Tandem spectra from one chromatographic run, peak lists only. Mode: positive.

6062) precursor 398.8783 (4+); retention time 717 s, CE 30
+ <5%: [448.0878 544.9977 602.5634 614.5660 615.0576 658.6193 671.1225 951.8401 1064.9629 1088.9961 1089.9851 1177.1029 1203.1127]
++ 5-20%: [141.1478 485.4580 545.4893 545.9841 601.5533 602.0564 657.6054 658.1218 950.8387 1062.9578 1063.9757 1175.0715 1176.0675 1202.0916]
+++ >20%: [140.1432]

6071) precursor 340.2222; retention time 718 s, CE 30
+ <5%: [53.0332 57.0709 73.0408 111.0810 119.0853 123.0804 123.9291 141.1471 165.0908 201.9230 209.1145 217.1214 239.1072 270.8161 285.9182]
++ 5-20%: [140.1442 227.1239 236.1369 295.1653]
+++ >20%: [58.0660 235.1318]

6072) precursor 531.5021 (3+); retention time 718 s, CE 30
+ <5%: [163.6338 209.9660 241.8982 358.3043 371.0090 387.5299 671.1225 672.1295 727.1731 950.8383 1063.9747 1204.1029 1316.2292 1341.2178]
++ 5-20%: [141.1470 615.0576 671.6175 727.6941 1062.9551 1089.9852 1090.9757 1175.0756 1202.0781 1203.1128 1314.2386 1315.2277]
+++ >20%: [140.1430]

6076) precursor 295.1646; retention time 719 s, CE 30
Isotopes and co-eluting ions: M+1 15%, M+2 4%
+ <5%: [58.0659 175.1113 179.0702 217.1214 236.8784 250.8947 254.8881 268.9030]
++ 5-20%: [73.0403 236.1366]
+++ >20%: [235.1318]

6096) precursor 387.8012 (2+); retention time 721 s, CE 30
+ <5%: [72.8847 88.0763 97.0654 99.0443 129.0551 177.1110 230.9248 281.2665 299.2767 316.9171 325.2098 382.2590 451.3532 452.3371 468.9112 563.4708 590.4871]
++ 5-20%: [57.0709 89.0605 133.0865 141.1471 284.2245 340.2107 479.3484 591.4681 592.4791]
+++ >20%: [58.0659 140.1438]

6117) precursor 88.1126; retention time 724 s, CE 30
+ <5%: [53.0394 56.0502 60.0818 69.0707 71.0499 72.0817]
++ 5-20%: [69.9052 72.9986]
+++ >20%: [70.0662]

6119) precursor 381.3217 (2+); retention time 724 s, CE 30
+ <5%: [57.0709 59.0696 70.4791 84.0813 97.0654 97.7337 174.0593 339.2130 353.2320 354.8368 372.3206 452.3370 465.3586 479.3583 492.3685 547.3828 572.4699 605.4921 617.4808 630.5044]
++ 5-20%: [141.1465 451.3353 478.3550 590.4758 591.4855 604.4938]
+++ >20%: [58.0660 140.1440]

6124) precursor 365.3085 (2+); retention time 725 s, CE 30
+ <5%: [59.0691 68.5343 83.0862 104.1119 104.9043 106.5477 106.9683 123.0804 133.0589 159.7018 177.0909 292.0541 322.3530 339.2130 452.3462 477.3539 479.3483 588.4781 637.1483]
++ 5-20%: [57.0709 69.6377 141.1468 451.3434 478.3562 590.4736 591.4813]
+++ >20%: [58.0659 140.1438]

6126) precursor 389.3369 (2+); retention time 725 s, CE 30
+ <5%: [59.0691 78.8467 84.0813 85.6946 88.0763 89.0605 92.5535 97.0654 109.0647 111.0810 121.1011 129.0538 133.0865 324.6209 379.4604 449.3590 499.3958 638.5387]
++ 5-20%: [57.0706 141.1471 463.3748 481.3854 588.4938 602.5074 606.5109 620.5190]
+++ >20%: [58.0660 140.1441]

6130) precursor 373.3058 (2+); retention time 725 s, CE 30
+ <5%: [59.0696 69.9385 71.0863 84.0813 356.2100 449.3590 468.3338 495.3485 588.4916 589.4948 632.4760 633.4728]
++ 5-20%: [57.0709 141.1470 355.2112 467.3357 494.3452 607.4799]
+++ >20%: [58.0659 140.1440 606.4718]

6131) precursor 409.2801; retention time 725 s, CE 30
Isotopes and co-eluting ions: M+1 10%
+ <5%: [57.0709 95.0168 97.0654 98.9705 123.0804 133.0676 147.0839 152.8445 245.1930 392.2541]
++ 5-20%: [58.0661 140.1441 293.2040 297.2591]
+++ >20%: [292.2010]

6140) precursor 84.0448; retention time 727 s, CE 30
+ <5%: [53.0394 56.9655 68.0254 71.9525]
++ 5-20%: [55.0552]
+++ >20%: [56.0503 84.0454]

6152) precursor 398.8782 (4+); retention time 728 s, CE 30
+ <5%: [282.2443 447.7461 485.4580 545.9885 658.6193 671.1225 811.7102 923.8147 951.8401 1064.9629 1088.9960 1089.9851 1177.1029 1202.1238 1203.1127]
++ 5-20%: [141.1464 545.4910 601.5516 602.0569 602.5585 657.6085 658.1203 950.8372 1062.9564 1063.9753 1175.0758 1176.1050]
+++ >20%: [140.1432]

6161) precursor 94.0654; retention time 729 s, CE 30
+ <5%: [53.0394 91.0552]
++ 5-20%: [67.0552]
+++ >20%: [94.0657]

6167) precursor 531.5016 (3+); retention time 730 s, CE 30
+ <5%: [266.5679 368.2657 641.9341 651.3223 672.1295 727.1731 741.1910 950.8383 951.8402 1082.5488 1176.1078 1230.1171 1316.2292 1342.1967]
++ 5-20%: [141.1454 615.0576 671.1225 671.6175 727.6941 1062.9551 1089.9852 1090.9757 1175.0756 1202.0844 1203.1138 1314.2386 1315.2358]
+++ >20%: [140.1430]

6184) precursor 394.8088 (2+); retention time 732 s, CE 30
+ <5%: [55.0552 59.0691 62.3490 69.9379 70.6703 70.8843 123.0817 237.0654 245.1529 302.7538 348.6800 355.2301 450.6265 465.3681 467.3549 494.3641 604.5042 606.4967 607.4896]
++ 5-20%: [57.0709 141.1469 354.2228 466.3485 493.3661 577.4912 605.4923]
+++ >20%: [58.0659 140.1439]

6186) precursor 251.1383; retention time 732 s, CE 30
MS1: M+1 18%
+ <5%: [59.0502 81.0707 93.0708 95.0863 101.0343 109.1014 123.0804 141.0009 145.9536 164.1154 167.1068 173.1330 191.1435]
++ 5-20%: [149.0595 205.1227 219.0477 233.1169]
+++ >20%: [98.9845 163.1108]

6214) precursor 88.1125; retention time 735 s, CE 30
+ <5%: [56.0502 60.0818 68.0504 69.0707 71.0692 72.0452]
++ 5-20%: [72.9988]
+++ >20%: [70.0657]

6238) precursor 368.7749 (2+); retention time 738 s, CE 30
+ <5%: [97.0654 99.0443 104.6236 210.1653 272.2462 295.1172 365.3143 683.1716]
++ 5-20%: [59.0503 71.4670 83.0862 123.1165 141.1471 199.9644 230.6820 286.2440 292.2246 393.3099 413.2980 441.2931 459.3522 553.4328 580.4244]
+++ >20%: [57.0709 58.0660 140.1441 230.1810 552.4383]

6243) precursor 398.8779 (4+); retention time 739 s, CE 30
+ <5%: [447.7461 448.0878 485.4580 545.9887 602.5634 614.5660 615.0576 658.6122 671.1225 923.8147 1064.9629 1088.9960 1089.9851 1202.0809 1203.1127]
++ 5-20%: [141.1475 545.4938 601.5516 602.0580 657.6085 658.1195 950.8411 951.8358 1062.9518 1063.9657 1175.0690 1176.0970]
+++ >20%: [140.1432]

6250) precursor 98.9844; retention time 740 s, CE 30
+ <5%: [55.0552 58.0299 70.0657 71.0499 81.0707 83.0862]
+++ >20%: [98.9845]

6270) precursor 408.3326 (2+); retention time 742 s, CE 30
+ <5%: [71.4910 71.8409 72.8830 97.0654 141.5583 237.3912 315.2701 333.2776 372.3888 493.3960 543.1082 585.4703 607.3334 631.5417 721.4970]
++ 5-20%: [141.1471 297.2589 381.2680 492.4203 521.4161 604.5323 632.5376 633.5334 659.5502]
+++ >20%: [57.0709 58.0660 140.1440 520.4133]

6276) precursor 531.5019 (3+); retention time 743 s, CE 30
+ <5%: [123.0804 601.5547 615.0576 615.5643 728.1970 811.6883 950.8383 1175.0756 1204.1029 1316.2292 1341.2178 1342.2433]
++ 5-20%: [141.1454 671.1193 671.6175 672.1295 727.1917 727.6941 1062.9551 1063.9747 1089.9852 1090.9757 1176.1077 1202.0845 1203.1011 1314.2407 1315.2207]
+++ >20%: [140.1431]

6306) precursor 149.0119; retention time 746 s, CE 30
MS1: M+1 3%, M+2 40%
++ 5-20%: [134.9449]
+++ >20%: [84.9604 121.0291]

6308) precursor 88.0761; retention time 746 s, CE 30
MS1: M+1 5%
+ <5%: [56.0506 60.0813 69.0707 71.0493 72.9988]
+++ >20%: [70.0662 88.0762]

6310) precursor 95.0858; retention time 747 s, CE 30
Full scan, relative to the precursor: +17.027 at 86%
++ 5-20%: [55.0552 93.0699]
+++ >20%: [67.0554 69.9623 95.0864]

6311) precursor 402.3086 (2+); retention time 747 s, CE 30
+ <5%: [67.4254 67.9371 72.5788 86.3674 88.0763 90.5962 95.0863 99.0453 101.0603 113.0602 115.0764 223.9636 341.0693 359.0775 514.9720]
++ 5-20%: [57.0709 74.0971 141.1455 193.0500 237.0758 385.0959 413.2111 525.3453 552.3515 664.4825 665.4696]
+++ >20%: [58.0660 140.1440]

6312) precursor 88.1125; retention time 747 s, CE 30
+ <5%: [53.0394 60.0817 68.0504 69.0707 71.0499 72.0452]
++ 5-20%: [56.0503 72.9988]
+++ >20%: [70.0662]

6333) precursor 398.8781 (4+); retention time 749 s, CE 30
+ <5%: [447.7461 448.0878 485.1234 545.9885 658.6193 671.6174 811.6883 923.8147 1064.9629 1088.9960 1089.9928 1177.1029 1203.1127]
++ 5-20%: [141.1475 545.4910 601.5520 602.0557 602.5596 657.6075 658.1183 950.8325 951.8435 1062.9524 1063.9698 1175.0785 1176.0955 1202.0854]
+++ >20%: [140.1431]

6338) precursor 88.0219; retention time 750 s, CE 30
+ <5%: [60.0818 68.0504 69.0707 71.0499]
++ 5-20%: [56.0503 72.9988]
+++ >20%: [70.0662]

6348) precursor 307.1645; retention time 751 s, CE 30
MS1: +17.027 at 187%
+ <5%: [134.0970 175.1116 219.1749 279.0914 297.1034]
++ 5-20%: [236.1367]
+++ >20%: [235.1318]

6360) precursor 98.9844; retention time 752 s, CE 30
+ <5%: [55.0552 71.0499 71.9143 80.9746 83.0862]
+++ >20%: [98.9845]

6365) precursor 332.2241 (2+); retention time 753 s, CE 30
+ <5%: [67.0552 83.0862 84.0813 88.0763 89.0605 144.1394 169.0870 193.1238 223.0635]
++ 5-20%: [57.0345 59.0502 69.0707 70.0259 72.0817 98.0967 98.9843 109.1013 113.0604 116.0710 127.1112 141.1470 159.1214 176.1292 603.5608]
+++ >20%: [58.0660 126.1286 140.1438 158.1171]

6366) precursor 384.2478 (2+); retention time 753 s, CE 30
++ 5-20%: [57.0709 99.0808 101.0603 113.0602 117.0906 119.0643 121.1011 137.0964 165.0928 175.1117 188.1268 264.1776 314.7556 368.9908 389.0393 547.3707]
+++ >20%: [58.0660 59.0498 89.0605 123.0804 125.0966 140.1441 142.1226 158.1173 246.1713]

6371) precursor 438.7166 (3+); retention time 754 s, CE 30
+ <5%: [91.1475 199.7018 372.2253 674.4659 786.5809 812.6104 814.5913 898.7188 905.7357 923.7349 1035.8423 1037.8373 1038.8528 1062.8566 1064.8641]
++ 5-20%: [141.1470 813.5779 925.7158 926.7245]
+++ >20%: [140.1439]

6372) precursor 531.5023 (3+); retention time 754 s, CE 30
+ <5%: [160.4547 169.0849 283.6663 476.4549 615.0576 672.1295 728.1784 1062.9551 1063.9747 1088.9961 1090.9757 1175.0756 1176.1078 1204.1029 1228.1145 1316.2292]
++ 5-20%: [141.1454 671.1166 671.6298 727.1917 727.6941 950.8383 1089.9852 1202.0845 1203.1123 1314.2394 1315.2317]
+++ >20%: [140.1430]

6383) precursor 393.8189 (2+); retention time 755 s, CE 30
+ <5%: [59.0691 71.1392 133.0851 138.0130 141.1470 144.4369 213.5816 231.1379 371.8237 376.2628 465.1587 473.1677 492.3893 575.5089 630.5194 673.0396 761.4036]
++ 5-20%: [57.0709 88.0763 89.0605 352.2477 464.3700 491.3846 602.5215 603.5064 604.5042]
+++ >20%: [58.0660 140.1439]

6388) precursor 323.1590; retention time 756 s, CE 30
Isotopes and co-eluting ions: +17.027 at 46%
+ <5%: [57.0705 58.0659 69.9651 123.0804 140.1441 175.1115]
++ 5-20%: [236.1369]
+++ >20%: [235.1318]

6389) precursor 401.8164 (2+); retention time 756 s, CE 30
+ <5%: [59.0696 97.1017 111.0810 123.0804 157.0870 171.1026 175.0963 189.1121 227.1280 369.2463 479.3782 481.3754 508.3856 592.5063 618.5154]
++ 5-20%: [57.0709 69.7105 83.0862 125.0966 141.1471 368.2392 480.3642 507.3770 591.5126 619.4957 620.5043]
+++ >20%: [58.0660 140.1440]

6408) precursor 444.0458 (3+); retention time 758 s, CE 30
+ <5%: [123.0804 152.0572 483.8793 539.4414 539.9409 798.6013 800.5956 825.6395 826.6305 827.6006 828.6177 912.7305 920.7333 938.7471 965.7498 1049.8640 1050.8649 1052.8386 1076.8958 1078.8761 1079.8514 1080.8618]
++ 5-20%: [141.1474 937.7386 939.7456 940.7240 1051.8546]
+++ >20%: [140.1441]

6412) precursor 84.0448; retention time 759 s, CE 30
+ <5%: [53.0028 59.0089]
++ 5-20%: [55.0552]
+++ >20%: [56.0503 84.0447]

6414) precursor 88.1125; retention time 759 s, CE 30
+ <5%: [56.0502 60.0818 69.0707 71.0692 72.0452]
++ 5-20%: [72.9988]
+++ >20%: [70.0657]

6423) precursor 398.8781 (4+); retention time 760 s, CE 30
+ <5%: [447.7461 485.4579 545.9885 602.5626 615.0576 615.5643 658.6193 671.1225 671.6340 811.7102 951.8401 1064.9629 1089.9851 1177.1029 1203.1127]
++ 5-20%: [141.1478 545.4896 601.5540 602.0560 657.6087 658.1215 950.8341 1062.9572 1063.9745 1175.0804 1176.1072 1202.0726]
+++ >20%: [140.1432]

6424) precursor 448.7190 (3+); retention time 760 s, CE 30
+ <5%: [94.5364 99.0452 104.6418 113.0602 115.0753 122.1749 123.0816 131.0711 149.0232 289.5286 445.2763 544.1299 546.9457 616.5070 702.4892 926.7245 980.7527 1093.8866]
++ 5-20%: [97.0654 141.1470 841.6184 953.7477 954.7435 1065.8866 1066.8774 1092.8579]
+++ >20%: [140.1434]

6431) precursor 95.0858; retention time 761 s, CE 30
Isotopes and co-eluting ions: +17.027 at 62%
++ 5-20%: [53.0394]
+++ >20%: [55.0552 67.0552 70.9416 95.0862]

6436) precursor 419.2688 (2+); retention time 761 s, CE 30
+ <5%: [72.0816 81.0707 84.0533 87.0443 88.0764 99.0806 100.0760 113.0601 115.0752 138.0915 153.0904 380.2419 398.2553 417.2663 555.3709 573.3746]
++ 5-20%: [59.0502 71.0862 85.1017 89.0604 98.0966 116.0710 127.0758 149.0231 159.1216 416.2639]
+++ >20%: [83.0495 158.1172]

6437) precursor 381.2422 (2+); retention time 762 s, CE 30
+ <5%: [55.0552 58.0660 72.0818 81.0707 84.0535 85.0288 87.0451 88.0762 89.0605 99.0808 100.0760 113.0602 115.0751 140.1440 159.1219 176.1270 398.2569 416.2623 603.3779]
++ 5-20%: [98.0967 116.1077 127.0757]
+++ >20%: [83.0496 158.1172]

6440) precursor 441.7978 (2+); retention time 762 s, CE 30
+ <5%: [70.9540 83.2272 93.0359 112.9452 117.1110 119.6344 142.8563 506.3586 677.8010 877.1888]
++ 5-20%: [71.7100 72.0812 89.0605 98.0967 113.0602 115.0753 127.0759 140.1441 159.1215 398.2536]
+++ >20%: [83.0497 116.1069 158.1172]

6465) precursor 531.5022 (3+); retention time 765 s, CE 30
+ <5%: [113.0579 117.6090 123.0804 274.5140 447.8630 615.0576 672.1295 950.8383 1063.9747 1090.9757 1176.1078 1204.1029 1229.1356 1316.2292 1340.2865 1342.2433]
++ 5-20%: [141.1470 671.1226 671.6175 727.1917 728.1970 1062.9551 1089.9852 1202.0798 1203.0955 1314.2717 1315.2334]
+++ >20%: [140.1431]

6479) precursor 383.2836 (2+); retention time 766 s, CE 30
++ 5-20%: [58.4192 71.7538 80.0557 84.0528 90.1611 121.1011 125.9704 148.6822 152.7657 158.1172 159.1215 169.0871 233.6614 252.5500 267.1841 305.4294 318.2160 323.7408 505.3549]
+++ >20%: [57.0709 58.0660 83.0495 123.1179 140.1436 266.6828 322.7481 323.2490]

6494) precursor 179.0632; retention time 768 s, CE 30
+ <5%: [60.0451 73.0289 76.9333 88.0221 91.0551 95.0863 105.0338 109.0326 116.0532 116.9528 117.9606 118.9670 119.0853 119.9752 121.1011 123.0803 132.0802 132.9585 133.0646 134.9628 137.0964 152.0785 161.0967 164.0395 165.0928]
++ 5-20%: [151.0750]
+++ >20%: [57.0346 179.0630]

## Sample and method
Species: Homo sapiens
Mass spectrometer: Agilent 6545 QTOF
Preparation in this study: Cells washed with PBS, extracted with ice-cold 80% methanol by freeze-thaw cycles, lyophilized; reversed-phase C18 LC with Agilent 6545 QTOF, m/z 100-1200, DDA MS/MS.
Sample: strain: MDA-MB-231; material: breast cancer cells; extract: 80% methanol; genotype: KDM2B knockdown (shKDM2B); chromatography: Reversed phase; Agilent InfityLab Poroshell 120 SB-C18 (100 x 2.1mm, 2.7um)
Study: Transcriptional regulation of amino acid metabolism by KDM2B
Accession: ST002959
